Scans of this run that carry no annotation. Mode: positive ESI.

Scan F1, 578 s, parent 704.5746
141.1140:40 163.0702:47 213.1958:31 261.1067:60 269.2408:35 281.2446:99 297.2994:32 309.2759:188 310.2798:102 344.1568:45 365.1338:999 366.1353:168 367.1464:71 417.2154:37 587.4476:31 701.5009:35 701.6432:46 702.6229:130

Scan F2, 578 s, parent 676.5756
99.0455:45 241.2120:88 255.2310:110 269.2452:142 283.2587:235 284.2674:94 297.2720:67 307.2588:91 309.2666:48 337.1015:474 337.3052:93 338.1086:105 365.1324:999 366.1361:219 588.4632:104 589.4711:56 591.4857:53 674.4888:64

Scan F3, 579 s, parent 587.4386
122.0656:115 141.1122:159 209.1188:139 220.1729:107 255.2343:175 262.2469:115 281.2427:115 282.2510:127 283.2613:999 284.2617:426 299.2571:139 313.2718:159 550.4427:139 551.5145:207 568.4594:123 569.5762:151 571.5225:135 585.4453:127

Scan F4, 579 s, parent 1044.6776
101.0594:268 111.0420:925 129.0536:870 197.1118:527 215.1477:259 255.1909:315 341.2639:999 342.2762:333 415.2318:352 541.3682:315 556.4852:278 563.3546:342 709.4094:463 777.4725:370 923.5292:842 1028.6886:398 1042.2384:259 1042.7842:435

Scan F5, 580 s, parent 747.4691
177.0902:504 185.1125:414 205.0831:343 226.0856:434 251.0915:857 269.1049:454 269.2463:474 309.2767:999 310.2847:595 458.3383:343 575.4572:353 577.4671:373 587.4642:555 743.5258:514 744.4119:393 744.5395:676 744.6265:575 745.5415:757

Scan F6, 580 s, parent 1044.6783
111.0419:283 129.0513:450 201.1087:682 215.1265:574 341.2630:724 509.3058:300 510.2989:266 577.3792:258 695.3958:233 709.4039:333 710.4114:250 755.4985:250 777.4712:383 778.4899:250 923.5316:999 1027.7242:241 1041.7664:350 1042.7064:391

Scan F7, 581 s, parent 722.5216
115.1143:414 117.0891:369 173.1579:297 195.1038:405 208.1289:324 250.1407:369 283.2635:999 284.2631:864 307.2610:504 337.1084:351 339.2619:252 365.1356:306 381.1051:306 588.4704:270 714.5540:342 718.6320:558 719.5387:252 720.6276:657

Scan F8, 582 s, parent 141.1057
98.0726:99 112.0860:999 113.0872:189 139.0484:81

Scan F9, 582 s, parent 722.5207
115.1124:162 117.0888:352 133.0942:201 173.1548:304 175.1307:215 250.1426:147 283.2605:999 284.2671:152 308.2644:142 330.7319:147 371.2379:191 459.3637:166 685.4531:147 714.0320:171 714.5452:313 719.6153:259 720.2112:211 720.6385:690

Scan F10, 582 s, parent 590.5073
121.1007:72 199.1649:92 200.1707:89 227.2000:74 241.2131:130 242.2219:77 255.2305:999 256.2338:202 269.2356:66 283.2599:634 284.2630:181 364.3083:74 389.3226:61 395.3637:92 434.3681:61 571.5148:61 573.5057:92 588.5611:100

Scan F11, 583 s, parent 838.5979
115.1074:558 117.0907:455 173.1525:999 177.1302:411 227.1967:588 231.1735:411 241.2019:455 269.2432:603 309.2745:955 310.2770:617 341.2619:455 441.2987:514 541.1169:529 555.3827:455 662.6110:411 835.7102:720 836.6423:573 836.7166:749

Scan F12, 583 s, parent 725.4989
115.1094:112 117.0889:84 145.0981:44 173.1534:105 231.1941:60 235.1727:48 250.1455:46 307.2621:48 337.1009:64 424.2510:46 453.3553:50 641.4523:48 715.0237:64 722.5496:485 722.6324:71 723.0512:999 723.4107:46 723.5553:361

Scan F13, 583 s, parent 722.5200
115.1107:731 117.0886:814 173.1521:555 174.1539:342 175.1295:333 176.1343:398 233.1749:342 283.2618:518 284.2629:509 291.2144:351 356.7738:463 549.4530:351 714.0350:952 714.5472:629 715.0397:398 719.5660:435 719.6069:444 720.6337:999

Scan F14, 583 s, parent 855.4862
105.0317:413 173.1488:480 175.1295:269 177.0872:999 178.0917:413 231.1959:240 249.2060:279 283.2592:375 311.2896:461 365.1365:317 399.1732:423 429.2787:250 511.3846:279 545.2379:250 851.5762:279 852.5772:307 852.7284:365 853.6653:365

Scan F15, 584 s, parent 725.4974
115.1106:150 117.0891:142 157.1174:69 173.1555:75 175.1284:54 233.1698:119 250.1422:81 369.2586:69 386.3020:52 387.2683:69 496.3644:52 575.4567:58 685.4278:50 714.0352:167 722.5499:726 723.0518:999 723.3099:62 723.5559:568

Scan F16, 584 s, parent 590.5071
133.0888:90 155.0857:87 161.1176:76 171.1004:90 199.1685:177 227.1941:138 242.2191:141 255.2312:869 256.2359:181 262.2562:87 269.2470:210 283.2602:999 431.3697:94 456.3183:83 571.5279:214 573.5092:116 575.4993:141 588.5506:87

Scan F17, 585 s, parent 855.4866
105.0334:999 121.1011:479 182.1375:645 223.1032:562 241.2191:728 243.1765:500 259.0985:500 261.1133:562 271.2116:562 283.2591:728 312.3012:479 527.4948:562 550.4454:500 851.7172:582 852.5934:687 852.6989:645 853.6649:728 853.7167:541

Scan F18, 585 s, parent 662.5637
109.0987:100 141.1101:100 176.1135:96 227.1990:166 228.2011:129 253.1039:125 255.2320:504 269.2457:133 281.2464:266 283.2614:999 311.2900:241 407.2593:100 427.3948:108 619.4720:100 641.5620:112 645.5690:179 659.4870:96 660.5696:300

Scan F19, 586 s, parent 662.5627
225.1820:163 227.1970:287 254.2177:143 255.2287:588 257.2465:177 269.2474:239 281.2478:645 282.2482:177 283.2607:999 284.2638:167 309.2758:354 310.2820:263 311.2927:143 365.1396:177 371.2741:172 575.4556:153 578.4819:148 660.5779:823

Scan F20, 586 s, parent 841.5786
108.0832:88 115.1090:126 117.0903:85 173.1503:336 203.1592:88 227.2033:113 231.1941:101 233.1687:113 347.2911:88 349.2631:122 365.1365:122 541.1158:91 591.4938:104 830.1122:107 837.6698:94 838.6335:999 839.1361:996 839.6351:537

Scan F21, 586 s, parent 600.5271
253.2151:999 255.2279:569 256.2304:134 261.1062:138 267.2287:178 268.2379:162 269.2456:213 279.1910:158 281.2432:509 283.2593:320 295.2610:229 297.2760:186 309.2754:190 347.3124:261 357.3368:154 365.1346:229 563.4983:142 583.5317:344

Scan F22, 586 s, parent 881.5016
111.0416:641 214.1487:615 231.0988:641 241.1894:589 295.2184:666 309.2748:922 337.0987:999 365.1408:615 378.2055:615 545.2341:794 578.3028:692 616.4997:615 761.5159:641 845.7140:615 860.6151:615 877.5915:615 878.1602:794 878.6592:871

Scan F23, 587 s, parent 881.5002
105.0312:999 123.0448:387 173.1511:333 177.0905:594 178.0909:432 269.2471:378 328.9196:576 337.0926:369 337.3090:522 338.3087:792 345.1293:324 378.1982:540 399.1701:468 545.2334:477 760.5078:324 878.6061:378 878.7056:468 879.7426:423

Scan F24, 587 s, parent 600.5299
225.1862:170 253.2140:626 255.2307:999 256.2348:189 261.1059:132 267.2298:166 268.2280:136 279.1924:177 281.2473:796 282.2538:207 283.2612:486 309.2799:158 365.1313:275 375.3501:245 583.5237:260 584.5270:151 585.5407:136 586.5521:124

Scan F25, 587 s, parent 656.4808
151.0729:296 197.0797:165 207.0624:199 225.0730:999 226.0752:188 281.2468:324 309.2766:526 317.1636:99 337.1953:162 338.2001:94 397.2286:94 459.3672:92 467.3354:541 468.3369:251 575.4524:136 587.4572:92 653.5221:175 654.5349:97

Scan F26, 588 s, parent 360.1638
105.0318:235 163.0742:999 164.0756:136

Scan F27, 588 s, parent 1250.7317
179.0730:732 325.9056:699 342.2754:732 345.2427:766 365.1358:866 381.8772:732 410.3466:832 460.8705:899 550.4377:799 587.5375:899 655.9791:699 657.5178:766 700.4843:999 763.4202:832 854.6268:666 968.8418:832 1134.6173:699 1246.7965:832

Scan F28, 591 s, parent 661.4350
91.0595:287 161.0556:468 227.2013:340 234.1771:276 252.1429:298 271.2112:266 283.2614:446 285.8593:308 309.2780:999 310.2805:298 311.2901:382 365.1357:818 366.1375:319 424.3581:266 575.4694:361 658.5098:616 659.4851:425 659.6104:382

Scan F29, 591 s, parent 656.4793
133.0635:533 161.0583:375 162.0628:171 179.0694:275 189.0536:383 207.0619:233 225.0727:961 243.0827:500 309.2771:570 310.2839:183 338.1085:325 339.1020:158 355.2096:995 356.2144:358 365.1328:229 467.3359:999 468.3376:258 579.4534:212

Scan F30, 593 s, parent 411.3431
142.1082:777 158.9636:777 177.1622:999 196.1284:777 199.0937:888 206.9030:888 216.9219:814 230.0575:888 253.2015:814 275.2660:777 276.2777:925 278.9866:925 298.9334:851 325.1589:814 326.0450:851 349.2061:814 366.1705:851 409.3999:999

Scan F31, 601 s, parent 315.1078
105.0277:174 117.0630:61 149.0519:999 150.0551:136 177.0811:589 187.9303:61 200.0433:54 202.8859:56 210.9895:66 218.8616:77 227.0276:54 230.8830:61 235.2273:54 247.9576:56 266.8955:82 277.8904:56 311.9043:56 313.0887:52

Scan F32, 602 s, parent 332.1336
105.0271:318 106.0306:72 108.9072:44 142.0621:48 149.0512:999 149.0850:44 150.0533:278 176.9486:40 190.9842:46 213.9977:44 229.8883:42 232.8914:40 260.8917:46 266.0096:65 277.1683:40 299.1687:40 307.9459:44 308.8885:42

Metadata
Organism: Homo sapiens
Instrument: maXis
Study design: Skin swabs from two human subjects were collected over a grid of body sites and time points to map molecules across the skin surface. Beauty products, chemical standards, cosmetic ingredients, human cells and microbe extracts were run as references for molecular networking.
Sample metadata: material: skin swab
Study: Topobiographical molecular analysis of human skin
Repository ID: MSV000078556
